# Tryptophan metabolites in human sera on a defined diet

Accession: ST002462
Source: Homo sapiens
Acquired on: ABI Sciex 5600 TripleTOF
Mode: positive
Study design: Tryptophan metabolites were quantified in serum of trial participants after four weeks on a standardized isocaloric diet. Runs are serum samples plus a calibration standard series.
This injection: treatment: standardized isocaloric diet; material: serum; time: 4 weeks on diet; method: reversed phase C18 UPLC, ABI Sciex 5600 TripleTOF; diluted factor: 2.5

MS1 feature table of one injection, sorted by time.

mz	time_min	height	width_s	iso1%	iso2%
103.965	2.92	5.1e1	60	-	-
141.175	2.92	4.9e1	28	-	-
132.015	2.92	4.8e1	25	-	-
125.997	2.92	4.3e1	21	-	-
108.089	2.92	4.0e1	11	-	-
110.969	2.95	1.1e2	18	-	-
107.959	2.95	1.1e2	57	-	-
131.978	2.95	1.0e2	18	-	-
96.052	2.95	9.5e1	83	-	-
129.081	2.99	4.7e2	14	-	-
155.095	2.99	3.9e2	14	-	-
140.105	2.99	3.4e2	46	-	-
236.961	2.99	3.2e2	9	-	-
126.971	2.99	2.9e2	14	-	-
144.114	2.99	1.9e2	39	-	-
153.141	2.99	1.4e2	18	-	-
174.129	2.99	9.1e1	34	-	-
137.076	2.99	8.7e1	16	-	-
91.061	3.03	5.7e2	9	-	-
171.080	3.03	3.6e2	14	-	-
113.069	3.03	2.2e2	14	-	-
158.097	3.03	1.3e2	32	-	-
95.056	3.03	7.8e1	25	-	-
161.109	3.03	6.5e1	16	-	-
257.273	3.07	3.7e1	21	-	-
199.116	3.11	5.2e2	11	-	-
195.141	3.11	3.6e2	11	-	-
166.102	3.11	3.4e2	9	-	-
274.121	3.11	3.0e2	11	-	-
257.128	3.11	2.6e2	7	-	-
292.135	3.11	1.9e2	14	-	-
184.114	3.11	1.4e2	16	-	-
168.085	3.11	1.2e2	28	-	-
151.126	3.11	1.1e2	57	-	-
192.050	3.11	8.8e1	18	-	-
153.105	3.11	7.6e1	30	-	-
169.137	3.11	7.1e1	28	-	-
111.127	3.11	6.3e1	28	-	-
120.091	3.15	1.9e2	7	-	-
185.100	3.18	4.9e2	11	-	-
358.243	3.18	3.9e2	18	-	-
225.098	3.18	3.8e2	16	-	-
123.065	3.18	1.9e2	23	-	-
107.058	3.18	9.8e1	21	-	-
90.514	3.18	9.6e1	16	-	-
127.086	3.22	4.8e2	7	-	-
111.053	3.22	3.8e2	14	-	-
81.075	3.22	3.3e2	14	-	-
241.279	3.22	1.6e2	23	-	-
121.075	3.22	1.4e2	14	-	-
72.085	3.22	1.3e2	14	-	-
93.077	3.22	1.2e2	21	-	-
215.040	3.22	4.7e1	23	-	-
129.081	3.26	4.8e2	16	-	-
190.035	3.26	4.7e2	7	-	-
197.149	3.26	3.8e2	11	-	-
141.104	3.26	3.5e2	16	-	-
110.069	3.26	3.3e2	16	-	-
167.086	3.26	2.9e2	18	-	-
159.978	3.26	2.7e2	18	-	-
194.137	3.26	2.3e2	32	-	-
271.292	3.26	2.3e2	11	-	-
355.110	3.26	2.1e2	25	-	-
145.063	3.26	2.1e2	57	-	-
220.204	3.26	2.0e2	46	-	-
111.090	3.26	1.7e2	12	-	-
182.098	3.26	1.5e2	14	-	-
163.090	3.26	1.4e2	16	-	-
175.993	3.26	1.4e2	21	-	-
202.969	3.26	1.2e2	21	-	-
140.086	3.26	1.1e2	14	-	-
113.116	3.26	1.0e2	57	-	-
140.000	3.26	9.8e1	14	-	-
224.094	3.26	8.3e1	21	-	-
197.017	3.26	7.8e1	14	-	-
114.065	3.26	7.4e1	34	-	-
105.078	3.26	6.4e1	39	-	-
88.082	3.26	5.8e1	21	-	-
163.955	3.26	5.3e1	18	-	-
97.072	3.30	1.2e2	16	-	-
218.128	3.30	9.6e1	41	-	-
153.069	3.30	7.6e1	16	-	-
146.130	3.30	6.7e1	21	-	-
70.996	3.30	5.8e1	37	-	-
82.020	3.30	5.3e1	74	-	-
131.941	3.30	4.1e1	25	-	-
139.087	3.34	5.8e2	12	-	-
465.498	3.34	4.5e2	16	-	-
220.135	3.34	3.7e2	14	10	-
205.109	3.34	3.4e2	12	-	-
225.280	3.34	3.1e2	16	-	-
236.968	3.34	2.8e2	28	-	-
157.100	3.34	2.8e2	11	-	-
114.981	3.34	2.5e2	25	-	-
372.143	3.34	2.3e2	18	-	-
212.995	3.34	2.0e2	16	-	-
187.078	3.34	2.0e2	23	-	-
155.097	3.34	1.9e2	9	-	-
270.919	3.34	1.5e2	21	-	-
351.346	3.34	1.4e2	18	-	-
